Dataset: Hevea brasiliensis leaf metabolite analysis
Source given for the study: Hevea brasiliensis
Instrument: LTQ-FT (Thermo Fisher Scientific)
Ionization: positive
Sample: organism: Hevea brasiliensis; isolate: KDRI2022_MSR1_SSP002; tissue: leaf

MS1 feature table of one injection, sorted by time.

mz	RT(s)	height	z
309.004	1719	4.7e3	-
271.188	1721	1.8e4	-
304.641	1721	1.5e4	-
236.184	1721	1.3e4	-
307.994	1721	1.3e4	-
381.036	1721	1.1e4	-
405.459	1721	6.6e3	-
208.039	1721	6.5e3	-
249.206	1721	6.4e3	-
382.029	1721	5.8e3	-
311.001	1721	5.7e3	-
821.894	1721	4.4e3	-
539.632	1721	4.3e3	-
818.915	1721	4.0e3	-
309.991	1723	1.0e4	-
405.199	1723	4.3e3	-
540.190	1726	1.3e4	-
683.186	1726	5.7e3	-
319.094	1726	4.8e3	-
689.242	1726	4.0e3	-
305.142	1728	8.2e3	-
472.275	1728	6.1e3	-
553.929	1728	6.0e3	-
266.233	1728	4.9e3	-
311.001	1728	4.7e3	-
581.223	1728	4.7e3	-
812.335	1728	4.0e3	-
311.995	1730	1.8e4	-
621.207	1730	1.2e4	-
477.231	1730	9.8e3	-
455.249	1730	6.8e3	-
616.251	1730	6.0e3	-
405.196	1730	5.8e3	-
817.290	1730	5.5e3	-
415.449	1730	5.5e3	-
309.004	1732	5.0e3	-
355.172	1733	6.5e3	-
539.189	1733	5.1e3	-
339.607	1733	5.1e3	-
617.264	1735	1.5e4	-
